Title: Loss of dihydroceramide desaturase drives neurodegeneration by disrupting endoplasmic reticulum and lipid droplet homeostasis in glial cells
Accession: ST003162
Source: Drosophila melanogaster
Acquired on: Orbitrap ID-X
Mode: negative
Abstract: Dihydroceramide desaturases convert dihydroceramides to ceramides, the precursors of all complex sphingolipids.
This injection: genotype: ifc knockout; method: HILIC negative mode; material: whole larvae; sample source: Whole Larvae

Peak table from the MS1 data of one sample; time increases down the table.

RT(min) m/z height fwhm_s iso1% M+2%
6.15 173.093 1.8e4 9 - -
6.15 794.159 1.7e4 6 17 -
6.16 662.104 1.7e5 7 20 -
6.16 808.174 1.0e5 7 - -
6.16 89.024 8.0e4 5 - -
6.16 171.002 5.4e4 2 - -
6.16 540.055 3.2e4 6 26 -
6.16 313.113 1.9e4 9 13 -
6.16 125.900 1.6e4 16 - -
6.16 559.142 1.3e4 2 - -
6.17 129.019 1.3e5 2 - -
6.17 132.043 1.3e4 8 - -
6.18 141.021 4.7e4 2 - -
6.18 101.072 3.4e4 5 - -
6.18 103.040 3.2e4 8 - -
6.18 809.178 3.0e4 7 28 -
6.18 559.143 2.4e4 4 20 -
6.18 84.045 1.7e4 7 - -
6.18 131.083 1.6e4 8 - -
6.18 365.000 1.4e4 4 - -
6.19 146.059 7.4e4 6 7 -
6.19 834.119 7.2e4 7 32 12
6.19 387.129 3.8e4 4 15 -
6.19 117.021 1.5e4 6 - -
6.19 663.107 4.0e4 5 23 -
6.19 339.057 2.9e4 6 - -
6.19 109.041 2.5e4 9 - -
6.19 365.002 1.8e4 7 - -
6.19 731.159 1.4e4 4 - -
6.20 478.092 1.3e4 9 - -
6.21 130.087 1.1e5 12 - -
6.21 89.024 8.3e4 3 - -
6.21 387.128 3.7e4 7 15 -
6.21 339.057 2.4e4 8 - -
6.21 559.144 2.3e4 3 - -
6.21 540.056 2.2e4 5 - -
6.21 154.027 1.4e4 7 - -
6.21 489.184 1.2e4 5 - -
6.22 103.040 7.1e4 2 - -
6.22 152.996 5.0e4 8 - -
6.22 473.164 3.4e4 6 - -
6.23 171.011 6.3e4 5 10 -
6.23 171.000 1.5e4 9 - -
6.25 319.043 1.8e5 4 6 -
6.25 202.079 1.4e5 3 - -
6.25 317.075 1.1e5 5 - -
6.25 685.139 6.2e4 4 22 -
6.25 141.021 5.7e4 5 10 -
6.25 515.034 5.3e4 5 - -
6.25 76.970 5.2e4 14 - -
6.25 83.025 4.7e4 17 - -
6.25 201.017 4.4e4 5 - -
6.25 173.488 4.2e4 4 - -
6.25 345.024 3.0e4 5 - -
6.25 683.228 2.9e4 6 - -
6.25 304.056 2.8e4 6 - -
6.25 401.129 2.5e4 6 - -
6.25 109.041 2.5e4 4 - -
6.25 317.028 2.2e4 3 - -
6.25 496.179 2.1e4 5 - -
6.25 130.041 2.0e4 2 - -
6.25 357.103 1.9e4 7 - -
6.25 326.076 1.7e4 6 - -
6.25 229.083 1.5e4 9 - -
6.25 243.028 1.4e4 9 - -
6.25 698.102 1.2e4 5 - -
6.26 89.024 1.0e5 6 - -
6.26 489.146 6.9e4 2 - -
6.26 85.030 6.8e4 3 - -
6.26 112.052 5.7e4 17 - -
6.26 526.086 4.3e4 3 - -
6.26 696.190 3.1e4 2 30 -
6.26 384.114 2.7e4 4 24 -
6.26 138.031 1.5e4 11 - -
6.26 495.042 1.3e4 4 - -
6.26 171.011 3.9e4 9 - -
6.26 98.025 3.2e4 14 - -
6.26 855.242 2.2e4 5 35 -
6.26 217.083 1.4e4 9 - -
6.26 171.014 1.3e4 10 - -
6.27 114.056 1.9e5 3 - -
6.27 103.040 1.6e5 11 - -
6.27 495.045 1.5e4 2 - -
6.27 130.041 1.3e4 2 - -
6.28 303.053 1.9e5 7 - -
6.28 489.148 7.1e4 6 19 -
6.28 302.057 4.3e4 7 - -
6.28 526.089 3.2e4 4 - -
6.28 300.049 3.2e4 3 - -
6.28 670.247 2.2e4 7 31 -
6.28 96.009 1.5e4 24 - -
6.29 696.191 4.8e4 2 20 -
6.29 173.489 2.5e4 7 - -
6.29 85.030 8.5e4 2 7 -
6.29 662.105 3.2e4 5 - -
6.29 514.128 2.7e4 3 - -
6.29 147.066 1.8e4 4 - -
6.29 685.140 1.4e4 2 - -
6.29 131.024 1.4e4 11 - -
6.29 148.035 1.3e4 5 - -
6.29 868.205 1.2e4 5 - -
6.30 114.056 1.6e5 4 - -
6.30 502.112 3.0e4 5 23 -
6.30 145.066 2.4e4 3 - -
6.31 104.035 1.2e5 2 - -
6.31 99.020 6.0e4 7 - -
6.31 141.021 5.1e4 3 - -
6.31 91.030 4.8e4 17 - -
6.31 145.016 3.0e4 8 - -
6.32 354.072 7.3e4 6 - -
6.32 328.128 5.8e4 8 10 -
6.32 227.115 5.4e4 8 - -
6.32 95.962 3.2e4 3 - -
6.32 102.028 1.7e4 11 - -
6.32 323.028 8.6e4 9 9 -
6.32 300.049 6.0e4 8 - -
6.32 122.985 3.8e4 4 - -
6.32 672.215 3.2e4 5 20 -
6.32 670.240 1.8e4 3 - -
6.32 384.116 1.4e4 4 - -
6.33 127.051 1.5e5 5 - -
6.33 168.043 9.7e4 8 4 -
6.33 225.065 3.8e4 7 - -
6.33 98.025 3.4e4 6 - -
6.33 242.080 2.6e4 7 - -
6.33 524.177 2.2e4 5 - -
6.33 537.141 1.3e4 6 - -
6.33 200.069 1.3e4 9 - -
6.35 152.012 1.3e4 9 - -
6.35 280.036 8.5e4 7 7 -
6.35 141.021 5.0e4 4 - -
6.35 122.985 4.4e4 5 - -
6.35 130.041 1.5e4 5 - -
6.36 95.962 3.6e4 3 - -
6.36 707.244 2.0e4 6 17 -
6.36 183.062 1.7e4 9 - -
6.36 548.194 1.3e4 4 - -
6.37 85.030 5.4e4 3 - -
6.38 91.022 9.5e4 7 - -
6.38 168.991 2.1e4 8 - -
6.38 96.971 1.8e4 7 - -
6.38 524.177 1.4e4 4 16 -
6.39 287.101 2.1e4 6 - -
6.40 130.087 8.7e4 20 - -
6.41 83.025 4.2e4 6 - -
6.41 304.057 1.3e4 6 - -
6.42 180.067 4.9e4 7 - -
6.42 96.977 1.4e4 5 - -
6.42 193.035 1.3e4 19 - -
6.45 143.035 4.1e4 8 - -
6.45 487.180 2.5e4 7 24 -
6.45 73.029 2.0e4 7 - -
6.45 446.152 1.3e4 6 - -
6.46 113.024 3.3e4 7 - -
6.46 133.014 3.2e4 7 - -
6.46 203.067 1.5e4 5 - -
6.46 260.059 1.2e4 6 - -
6.47 229.012 1.0e5 6 6 -
6.47 143.035 5.1e4 3 8 5
6.47 141.021 4.8e4 10 - -
6.47 513.124 2.8e4 6 - -
6.47 163.025 2.4e4 6 - -
6.47 489.148 2.2e4 3 18 -
6.47 159.031 2.1e4 12 - -
6.47 119.035 1.9e4 8 - -
6.47 83.014 1.6e4 8 - -
6.47 114.056 1.8e5 2 - -
6.47 89.024 1.2e5 5 - -
6.47 112.052 5.2e4 11 - -
6.47 90.010 3.4e4 11 - -
6.48 91.022 1.0e5 17 - -
6.48 99.020 6.2e4 9 - -
6.48 179.056 5.9e4 7 6 -
6.48 130.041 1.3e4 3 - -
6.49 556.163 4.0e4 5 - -
6.49 76.970 3.7e4 8 - -
6.49 540.052 1.6e4 8 18 -
6.49 202.012 1.4e4 4 - -
6.51 116.072 4.3e4 14 - -
6.51 556.167 3.4e4 5 24 -
6.51 540.056 1.7e4 9 - -
6.52 83.025 4.3e4 4 - -
6.52 537.063 5.3e4 2 - -
6.52 268.984 3.4e4 7 - -
6.52 243.039 1.8e4 6 - -
6.53 101.024 9.6e4 4 - -
6.53 90.010 3.6e4 17 - -
6.54 130.041 1.3e4 10 - -
6.55 152.996 1.7e4 8 - -
6.55 131.046 1.7e4 3 - -
6.55 625.060 1.2e4 5 - -
6.56 274.105 3.4e4 7 - -
6.56 440.088 2.6e4 5 - -
6.56 211.001 1.6e4 7 - -
6.56 158.925 1.8e5 3 - -
6.56 294.083 5.5e4 6 - -
6.57 216.928 1.9e4 12 - -
6.58 74.025 1.0e5 5 - -
6.58 89.024 7.6e4 2 - -
6.58 133.014 4.7e4 2 - -
